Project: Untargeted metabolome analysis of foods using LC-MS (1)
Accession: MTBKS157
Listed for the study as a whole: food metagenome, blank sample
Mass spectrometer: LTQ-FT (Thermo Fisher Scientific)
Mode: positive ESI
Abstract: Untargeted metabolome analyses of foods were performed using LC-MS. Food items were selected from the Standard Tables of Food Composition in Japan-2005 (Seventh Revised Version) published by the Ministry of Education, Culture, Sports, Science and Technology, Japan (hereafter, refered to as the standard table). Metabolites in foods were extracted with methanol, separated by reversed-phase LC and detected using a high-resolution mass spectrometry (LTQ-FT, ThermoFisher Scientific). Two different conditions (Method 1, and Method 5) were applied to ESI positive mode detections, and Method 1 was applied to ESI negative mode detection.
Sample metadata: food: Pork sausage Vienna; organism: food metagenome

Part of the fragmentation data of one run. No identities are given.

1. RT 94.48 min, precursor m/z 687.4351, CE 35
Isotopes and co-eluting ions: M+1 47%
344.272;100

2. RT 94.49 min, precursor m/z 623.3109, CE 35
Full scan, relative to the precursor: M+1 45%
312.177;11 / 390.275;4 / 425.301;2 / 453.217;8 / 475.383;3 / 494.420;3 / 510.331;17 / 520.425;3 / 538.249;100 / 565.326;5

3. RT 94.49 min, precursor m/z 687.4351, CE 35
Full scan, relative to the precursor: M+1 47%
265.008;4 / 303.164;3 / 344.251;67 / 345.335;100 / 346.319;53 / 630.692;3 / 652.755;4 / 653.491;5 / 671.525;4

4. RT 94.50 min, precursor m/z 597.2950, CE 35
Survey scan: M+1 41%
251.169;5 / 364.221;3 / 449.230;12 / 450.311;5 / 484.175;4 / 512.253;100 / 513.262;66

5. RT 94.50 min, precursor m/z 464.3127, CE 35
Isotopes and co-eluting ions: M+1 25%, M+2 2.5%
310.366;33 / 446.335;100

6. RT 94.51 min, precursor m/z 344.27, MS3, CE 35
128.082;83 / 134.814;28 / 209.012;36 / 217.231;100 / 222.024;45 / 229.108;63 / 314.491;78 / 315.270;69

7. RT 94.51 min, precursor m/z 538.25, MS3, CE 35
235.422;7 / 265.254;7 / 303.315;4 / 331.128;5 / 364.094;6 / 388.043;7 / 390.201;11 / 411.273;5 / 416.273;12 / 425.162;38 / 435.104;7 / 453.222;83 / 510.232;100 / 520.420;13

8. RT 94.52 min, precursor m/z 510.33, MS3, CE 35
148.814;11 / 249.108;15 / 275.238;16 / 277.413;9 / 303.358;36 / 331.267;12 / 345.312;8 / 362.235;10 / 383.060;38 / 388.400;66 / 397.306;75 / 407.248;16 / 425.141;100 / 427.231;16

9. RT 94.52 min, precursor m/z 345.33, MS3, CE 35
222.333;37 / 230.294;99 / 315.524;100 / 343.154;22

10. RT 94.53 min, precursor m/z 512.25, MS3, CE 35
192.156;9 / 255.106;27 / 310.190;10 / 319.115;11 / 336.279;13 / 345.149;12 / 364.200;5 / 371.226;4 / 381.199;9 / 390.300;7 / 399.096;27 / 427.139;100 / 484.335;44 / 494.326;19

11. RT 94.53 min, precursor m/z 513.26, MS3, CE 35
255.003;21 / 256.193;16 / 319.171;8 / 320.183;13 / 336.252;10 / 337.307;8 / 372.100;8 / 382.159;17 / 391.216;8 / 400.279;29 / 427.206;39 / 428.194;100 / 485.279;67 / 495.321;19

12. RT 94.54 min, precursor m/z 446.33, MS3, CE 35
292.311;100

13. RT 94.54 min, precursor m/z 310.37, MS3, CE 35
94.990;78 / 97.084;20 / 108.907;43 / 110.774;49 / 113.980;48 / 128.256;14 / 156.242;8 / 170.053;40 / 200.514;14 / 214.099;19 / 226.388;18 / 266.258;39 / 268.336;13 / 292.460;100

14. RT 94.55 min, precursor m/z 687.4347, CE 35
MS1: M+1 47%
286.071;5 / 344.234;67 / 345.345;100 / 346.346;51 / 365.130;6 / 368.205;7 / 369.179;4 / 403.124;2 / 403.951;4 / 507.785;5 / 630.531;3 / 645.557;2 / 661.188;4

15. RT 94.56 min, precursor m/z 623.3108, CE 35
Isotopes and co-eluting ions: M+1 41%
227.019;3 / 312.206;10 / 364.268;3 / 388.370;2 / 390.183;4 / 416.336;2 / 425.279;4 / 453.244;10 / 475.414;4 / 494.338;5 / 510.368;23 / 520.238;4 / 538.255;100 / 565.288;2

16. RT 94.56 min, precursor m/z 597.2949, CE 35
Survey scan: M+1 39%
251.232;6 / 364.209;3 / 449.265;16 / 450.341;5 / 484.149;2 / 512.243;100 / 513.248;46

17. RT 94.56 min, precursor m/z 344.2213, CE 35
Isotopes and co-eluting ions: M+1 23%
135.082;35 / 135.992;20 / 211.197;13 / 212.035;18 / 222.193;20 / 223.234;54 / 224.286;26 / 229.220;16 / 241.169;17 / 242.176;50 / 243.231;13 / 260.139;25 / 315.237;100 / 316.271;48

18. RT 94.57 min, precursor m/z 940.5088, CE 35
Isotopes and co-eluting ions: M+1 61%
444.487;25 / 564.470;11 / 595.386;32 / 597.689;25 / 611.600;91 / 670.437;12 / 722.802;35 / 751.443;9 / 837.520;19 / 855.624;13 / 880.491;21 / 894.836;42 / 921.731;13 / 922.508;100

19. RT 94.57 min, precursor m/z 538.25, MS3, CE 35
265.222;11 / 279.236;6 / 305.125;9 / 390.307;9 / 393.168;7 / 409.306;13 / 416.197;13 / 423.348;7 / 425.190;66 / 435.277;18 / 453.285;100 / 494.376;7 / 510.340;94 / 520.295;16

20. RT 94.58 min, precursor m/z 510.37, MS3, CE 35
274.959;12 / 277.139;17 / 303.160;10 / 304.917;8 / 331.403;10 / 357.122;12 / 362.335;28 / 374.327;7 / 383.400;21 / 388.363;58 / 397.210;48 / 418.424;10 / 425.214;100 / 427.231;22

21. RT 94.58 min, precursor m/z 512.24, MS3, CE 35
192.116;8 / 255.128;30 / 310.221;5 / 319.153;16 / 336.263;15 / 345.232;13 / 364.156;3 / 381.263;10 / 390.189;7 / 399.278;31 / 427.231;100 / 429.424;3 / 484.318;47 / 494.349;22

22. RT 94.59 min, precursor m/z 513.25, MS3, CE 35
192.062;11 / 255.164;34 / 256.140;45 / 320.039;8 / 337.232;15 / 346.143;14 / 364.235;8 / 382.222;21 / 391.218;10 / 400.297;38 / 427.496;67 / 428.202;100 / 485.290;87 / 495.440;23

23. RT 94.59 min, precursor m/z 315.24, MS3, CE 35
169.048;16 / 183.306;12 / 186.723;11 / 201.365;31 / 211.014;78 / 212.333;45 / 229.150;41 / 230.283;100 / 305.635;50

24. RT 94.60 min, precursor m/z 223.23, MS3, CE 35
53.932;14 / 84.049;17 / 85.161;24 / 86.122;8 / 87.042;24 / 94.908;10 / 96.065;12 / 97.986;15 / 111.960;100 / 113.017;51

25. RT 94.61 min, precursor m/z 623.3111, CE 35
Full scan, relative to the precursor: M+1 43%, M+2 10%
227.035;4 / 312.253;15 / 364.200;4 / 388.270;3 / 390.346;5 / 416.275;2 / 425.279;4 / 453.174;9 / 475.328;7 / 494.356;6 / 496.289;3 / 510.326;27 / 520.296;4 / 538.285;100

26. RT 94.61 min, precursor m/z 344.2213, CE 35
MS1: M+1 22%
134.920;28 / 135.881;23 / 137.013;11 / 222.214;34 / 223.204;59 / 224.143;33 / 230.174;23 / 241.197;21 / 242.222;52 / 243.197;23 / 259.217;9 / 260.175;27 / 315.251;100 / 316.266;54

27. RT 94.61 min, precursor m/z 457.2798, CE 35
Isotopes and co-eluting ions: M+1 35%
344.387;100

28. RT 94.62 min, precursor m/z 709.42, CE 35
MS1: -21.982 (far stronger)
323.236;4 / 336.286;6 / 366.338;100 / 390.416;3 / 608.388;6 / 619.168;2 / 635.532;4 / 663.462;26 / 664.341;6 / 667.184;5 / 676.008;3 / 676.943;6 / 691.568;5 / 692.367;3

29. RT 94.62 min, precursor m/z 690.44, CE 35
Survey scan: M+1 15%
332.299;7 / 344.290;50 / 345.314;100 / 347.355;38 / 404.959;7 / 410.657;11 / 461.515;6 / 526.469;20 / 606.195;8 / 633.653;12 / 654.407;17 / 655.033;7 / 672.156;22 / 681.724;11

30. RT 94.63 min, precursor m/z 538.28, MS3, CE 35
298.136;11 / 302.971;14 / 305.147;17 / 364.103;13 / 397.309;16 / 409.496;19 / 425.289;87 / 435.379;16 / 437.188;26 / 453.271;90 / 455.280;14 / 494.320;22 / 510.520;100 / 520.228;34

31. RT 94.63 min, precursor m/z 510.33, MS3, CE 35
237.158;7 / 245.111;6 / 248.896;15 / 277.324;7 / 279.023;5 / 350.281;7 / 362.182;8 / 383.251;30 / 388.296;46 / 397.287;51 / 399.354;5 / 407.386;9 / 425.296;100 / 427.339;11

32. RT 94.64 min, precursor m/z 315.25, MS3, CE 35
146.139;8 / 147.011;10 / 153.834;11 / 154.884;16 / 160.051;29 / 167.980;55 / 168.957;4 / 182.454;26 / 183.287;19 / 211.159;45 / 212.128;35 / 214.361;7 / 229.127;36 / 230.140;100

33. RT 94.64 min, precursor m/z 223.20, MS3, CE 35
50.436;70 / 83.899;61 / 112.254;74 / 113.191;100

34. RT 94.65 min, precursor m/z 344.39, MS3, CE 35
98.039;9 / 135.112;56 / 147.251;16 / 154.091;17 / 169.149;36 / 177.168;45 / 196.293;20 / 222.268;26 / 229.168;30 / 240.990;100 / 243.458;19 / 244.374;20 / 259.287;47 / 314.305;59

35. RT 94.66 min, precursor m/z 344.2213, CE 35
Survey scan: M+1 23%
97.941;9 / 134.899;42 / 158.956;10 / 160.993;7 / 168.188;12 / 175.090;16 / 177.067;12 / 180.793;8 / 211.132;11 / 222.209;100 / 229.063;18 / 241.116;98 / 259.133;39 / 326.360;7

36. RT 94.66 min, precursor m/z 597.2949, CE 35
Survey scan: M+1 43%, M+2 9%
251.254;7 / 449.352;16 / 512.251;100

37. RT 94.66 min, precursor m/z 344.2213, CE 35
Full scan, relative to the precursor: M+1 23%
135.090;45 / 136.022;26 / 175.894;12 / 212.215;19 / 222.163;25 / 223.203;71 / 230.213;18 / 241.192;21 / 242.269;24 / 243.190;29 / 261.223;14 / 315.329;100 / 316.315;51 / 328.088;12

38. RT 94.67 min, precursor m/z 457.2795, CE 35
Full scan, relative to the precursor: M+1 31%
344.362;100

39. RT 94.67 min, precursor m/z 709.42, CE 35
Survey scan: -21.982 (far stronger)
366.349;100 / 397.428;2 / 545.317;4 / 551.700;3 / 621.893;6 / 650.234;8 / 663.260;12 / 664.619;11 / 676.659;2 / 691.583;11

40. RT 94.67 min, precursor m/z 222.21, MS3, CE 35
85.892;13 / 112.059;100 / 138.562;54 / 173.135;12

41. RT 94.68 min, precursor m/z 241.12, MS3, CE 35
144.700;17 / 160.968;21 / 172.890;9 / 183.129;30 / 184.913;12 / 211.017;100 / 213.321;6

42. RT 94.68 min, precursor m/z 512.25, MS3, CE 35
192.160;4 / 255.108;28 / 310.220;5 / 336.347;9 / 338.279;4 / 345.298;4 / 362.302;3 / 381.235;4 / 399.207;17 / 409.308;3 / 427.212;100 / 470.292;4 / 484.358;34 / 494.395;10

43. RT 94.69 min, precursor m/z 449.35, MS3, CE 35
166.045;28 / 251.210;100 / 336.297;11 / 338.686;7 / 364.232;50 / 366.227;11

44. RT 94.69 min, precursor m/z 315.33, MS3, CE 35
144.990;17 / 154.203;11 / 168.927;28 / 182.097;21 / 183.068;76 / 201.018;28 / 210.807;42 / 212.104;52 / 213.028;23 / 228.957;100 / 230.228;58

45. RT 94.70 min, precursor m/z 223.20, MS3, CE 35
68.964;5 / 84.014;12 / 86.983;75 / 112.058;100 / 112.846;88 / 138.162;20

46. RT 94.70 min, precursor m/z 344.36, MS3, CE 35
97.845;10 / 133.247;4 / 135.036;19 / 148.990;5 / 163.153;9 / 175.130;7 / 183.336;10 / 211.434;7 / 222.272;50 / 229.175;22 / 241.171;24 / 259.130;6 / 314.249;100

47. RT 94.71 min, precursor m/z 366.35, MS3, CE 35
278.309;100

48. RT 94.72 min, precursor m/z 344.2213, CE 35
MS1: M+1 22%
135.052;45 / 144.985;9 / 168.093;5 / 172.970;4 / 175.124;16 / 211.172;13 / 212.953;7 / 222.182;100 / 229.102;17 / 241.118;54 / 259.131;27 / 261.156;4 / 296.370;3 / 314.331;65

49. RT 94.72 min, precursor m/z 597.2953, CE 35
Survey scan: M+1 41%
251.208;8 / 364.213;3 / 449.287;22 / 484.438;3 / 512.333;100

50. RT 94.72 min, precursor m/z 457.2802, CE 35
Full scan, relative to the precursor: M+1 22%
344.296;100 / 439.452;4

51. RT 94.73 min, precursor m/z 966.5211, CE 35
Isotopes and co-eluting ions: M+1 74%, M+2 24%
322.329;25 / 430.523;36 / 623.354;100 / 666.530;31 / 733.499;23 / 768.097;24 / 854.091;71 / 881.449;17 / 929.812;11 / 938.198;27 / 948.245;40

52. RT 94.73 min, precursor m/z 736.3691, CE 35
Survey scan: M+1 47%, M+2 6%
312.182;7 / 538.262;3 / 623.244;100

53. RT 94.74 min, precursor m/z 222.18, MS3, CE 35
68.785;7 / 84.098;45 / 85.954;100 / 108.801;11 / 112.001;87 / 137.311;9 / 154.070;13 / 158.104;13 / 186.305;11

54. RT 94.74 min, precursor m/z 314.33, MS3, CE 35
168.101;10 / 211.115;49 / 229.261;100

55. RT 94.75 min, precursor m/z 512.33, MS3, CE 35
255.187;30 / 305.193;6 / 310.147;7 / 319.186;10 / 336.230;12 / 345.158;5 / 364.194;5 / 381.224;9 / 383.385;7 / 390.150;6 / 399.168;23 / 427.254;100 / 484.254;59 / 494.444;16

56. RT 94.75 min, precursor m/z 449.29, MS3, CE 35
166.066;24 / 251.242;100 / 279.157;4 / 336.296;20 / 338.217;7 / 364.220;54 / 365.593;2 / 366.217;21

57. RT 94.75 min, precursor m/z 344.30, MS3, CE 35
135.042;43 / 159.178;9 / 166.040;11 / 180.128;8 / 182.331;8 / 209.328;16 / 211.334;13 / 213.197;18 / 222.324;78 / 226.996;25 / 241.210;90 / 259.044;28 / 276.767;5 / 314.401;100

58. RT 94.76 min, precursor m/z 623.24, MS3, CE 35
227.089;13 / 260.245;8 / 279.229;8 / 312.227;43 / 364.330;19 / 411.207;4 / 424.953;4 / 425.554;4 / 453.208;9 / 494.339;8 / 496.239;11 / 510.386;40 / 520.391;7 / 538.373;100

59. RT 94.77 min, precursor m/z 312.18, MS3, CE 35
112.052;9 / 125.236;2 / 199.020;4 / 227.139;100

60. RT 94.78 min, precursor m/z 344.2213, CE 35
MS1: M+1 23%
134.988;45 / 163.083;7 / 168.118;7 / 173.165;7 / 175.036;13 / 182.199;5 / 209.162;7 / 211.150;9 / 213.250;3 / 222.232;63 / 225.227;4 / 241.129;52 / 259.051;33 / 314.295;100

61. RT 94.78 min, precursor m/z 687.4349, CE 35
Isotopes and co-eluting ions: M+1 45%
344.273;100

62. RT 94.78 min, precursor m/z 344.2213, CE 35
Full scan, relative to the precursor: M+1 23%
134.991;62 / 135.964;16 / 154.144;20 / 177.163;14 / 212.242;17 / 222.180;90 / 223.211;67 / 230.187;25 / 241.082;61 / 242.135;52 / 259.015;41 / 260.097;28 / 314.249;84 / 315.248;100

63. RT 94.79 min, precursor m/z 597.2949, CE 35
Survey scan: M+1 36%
251.261;12 / 364.183;2 / 427.261;2 / 449.354;20 / 484.384;3 / 512.241;100

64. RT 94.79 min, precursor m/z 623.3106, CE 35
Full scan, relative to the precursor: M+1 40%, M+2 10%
227.142;10 / 312.199;29 / 313.214;6 / 364.215;10 / 390.381;4 / 425.231;5 / 453.186;11 / 454.325;4 / 494.472;4 / 510.290;34 / 511.300;12 / 520.405;5 / 538.285;100 / 539.286;44

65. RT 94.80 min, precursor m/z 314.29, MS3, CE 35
168.133;14 / 182.026;14 / 201.124;8 / 211.131;17 / 229.241;100

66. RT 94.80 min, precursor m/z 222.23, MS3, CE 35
85.986;10 / 111.927;96 / 135.273;15 / 138.872;100

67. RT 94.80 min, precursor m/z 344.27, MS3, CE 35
119.137;5 / 135.103;28 / 145.033;14 / 154.086;6 / 174.892;10 / 185.071;11 / 211.129;41 / 222.249;96 / 227.182;5 / 229.137;8 / 241.139;45 / 243.182;5 / 259.173;42 / 314.322;100

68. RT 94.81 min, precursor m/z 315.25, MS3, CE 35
144.993;100 / 168.204;36 / 212.173;65 / 229.329;98 / 230.516;40

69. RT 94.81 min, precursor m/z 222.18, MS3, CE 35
86.003;43 / 111.936;100 / 166.428;18

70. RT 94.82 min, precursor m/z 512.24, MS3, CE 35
192.177;8 / 255.124;27 / 319.174;9 / 336.337;13 / 338.326;5 / 345.225;12 / 364.482;7 / 381.184;8 / 399.198;19 / 426.678;15 / 427.336;100 / 470.241;7 / 484.326;51 / 494.210;14

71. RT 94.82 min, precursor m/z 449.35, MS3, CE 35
166.005;34 / 198.985;2 / 251.289;100 / 278.892;6 / 336.062;9 / 338.096;9 / 364.185;79 / 366.297;56

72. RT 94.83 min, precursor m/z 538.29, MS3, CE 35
275.152;6 / 364.346;9 / 390.272;11 / 407.449;10 / 409.068;8 / 411.418;8 / 416.173;10 / 425.237;45 / 435.381;19 / 453.235;100 / 454.125;18 / 494.257;7 / 510.366;61 / 520.373;24

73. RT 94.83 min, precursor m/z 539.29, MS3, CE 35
213.088;10 / 260.099;11 / 304.617;11 / 389.278;9 / 394.366;17 / 416.449;11 / 417.285;29 / 426.033;50 / 436.208;11 / 453.439;48 / 454.238;72 / 510.326;15 / 511.313;100 / 521.228;45

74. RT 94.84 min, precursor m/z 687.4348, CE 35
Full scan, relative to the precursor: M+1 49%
344.263;100

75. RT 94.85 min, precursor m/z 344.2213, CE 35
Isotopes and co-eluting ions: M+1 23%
134.942;43 / 136.050;18 / 153.872;9 / 175.149;12 / 212.063;12 / 222.160;43 / 223.183;69 / 229.143;10 / 241.141;29 / 242.080;40 / 259.224;16 / 260.276;21 / 314.241;30 / 315.301;100

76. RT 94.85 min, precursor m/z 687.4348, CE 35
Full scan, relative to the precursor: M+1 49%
222.163;2 / 344.268;100 / 345.335;19 / 669.714;3

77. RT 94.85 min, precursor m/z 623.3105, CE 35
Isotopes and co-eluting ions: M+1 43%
227.099;10 / 286.224;3 / 312.190;32 / 313.305;7 / 364.273;11 / 390.303;5 / 453.167;11 / 454.184;4 / 510.303;30 / 511.275;11 / 520.403;3 / 538.285;100 / 539.307;36 / 540.269;3

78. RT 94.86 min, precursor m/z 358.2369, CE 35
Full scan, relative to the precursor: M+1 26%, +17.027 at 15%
130.950;4 / 135.037;27 / 149.023;6 / 161.095;11 / 173.034;10 / 175.027;23 / 187.029;8 / 229.172;4 / 236.198;11 / 257.178;34 / 267.088;22 / 285.142;100 / 287.265;12 / 341.295;6

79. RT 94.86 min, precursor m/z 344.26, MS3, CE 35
98.005;11 / 134.914;26 / 142.978;5 / 144.961;22 / 176.940;4 / 182.324;6 / 183.319;4 / 189.262;3 / 212.938;8 / 222.335;20 / 240.903;7 / 259.097;28 / 261.115;9 / 314.383;100

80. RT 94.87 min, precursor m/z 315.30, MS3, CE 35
147.963;6 / 168.012;18 / 202.122;21 / 212.132;44 / 229.158;23 / 230.071;100

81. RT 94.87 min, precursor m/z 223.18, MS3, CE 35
83.974;11 / 87.034;25 / 94.979;6 / 111.947;56 / 113.049;100

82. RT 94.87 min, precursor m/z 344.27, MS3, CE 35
116.953;13 / 135.173;100 / 222.453;35 / 229.264;60 / 231.136;13 / 241.367;42 / 314.380;66

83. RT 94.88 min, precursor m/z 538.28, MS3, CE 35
265.191;4 / 331.165;5 / 390.402;7 / 397.238;7 / 399.231;5 / 411.289;9 / 416.264;18 / 425.320;47 / 435.283;9 / 453.198;100 / 454.292;6 / 455.352;5 / 510.354;39 / 520.413;22

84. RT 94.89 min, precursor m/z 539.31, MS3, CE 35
364.217;10 / 382.484;14 / 391.209;26 / 399.572;11 / 400.235;11 / 410.406;11 / 417.355;23 / 425.260;20 / 426.275;57 / 453.165;35 / 454.274;100 / 510.826;33 / 511.475;95 / 521.312;14

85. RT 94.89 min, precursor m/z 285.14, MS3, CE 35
134.935;9 / 161.107;35 / 169.182;7 / 172.976;25 / 176.965;15 / 185.048;9 / 187.002;75 / 189.076;12 / 199.137;8 / 209.204;8 / 225.104;11 / 237.376;13 / 257.135;28 / 267.193;100

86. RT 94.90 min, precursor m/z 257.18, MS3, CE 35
135.087;22 / 144.970;3 / 160.947;100 / 175.037;39 / 197.246;10 / 201.064;4 / 203.120;2 / 215.257;4 / 227.137;18 / 229.235;5

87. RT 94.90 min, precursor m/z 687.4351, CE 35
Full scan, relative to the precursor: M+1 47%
344.276;100

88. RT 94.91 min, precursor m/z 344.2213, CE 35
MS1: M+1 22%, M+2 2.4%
134.842;33 / 136.001;25 / 168.074;10 / 187.088;13 / 212.158;11 / 222.111;70 / 223.271;77 / 229.856;12 / 241.077;61 / 242.233;59 / 259.190;21 / 260.234;26 / 314.354;48 / 315.326;100

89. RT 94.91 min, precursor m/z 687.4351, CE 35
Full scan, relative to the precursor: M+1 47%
344.341;100 / 345.348;35 / 365.192;2 / 369.142;3 / 428.483;3 / 512.049;2 / 584.301;3 / 642.354;3 / 671.108;2

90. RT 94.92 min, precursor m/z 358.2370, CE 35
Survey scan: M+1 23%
135.008;21 / 148.951;7 / 160.977;21 / 173.043;13 / 175.062;20 / 187.072;8 / 211.124;4 / 236.237;10 / 237.198;8 / 257.104;38 / 267.179;25 / 285.212;100 / 287.204;14 / 341.224;7

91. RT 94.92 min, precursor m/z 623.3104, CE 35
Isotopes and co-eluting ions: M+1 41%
227.064;11 / 312.217;29 / 313.265;10 / 364.243;12 / 365.185;4 / 425.322;4 / 453.196;13 / 454.236;4 / 475.403;4 / 510.284;35 / 511.309;15 / 520.322;5 / 538.268;100 / 539.283;48
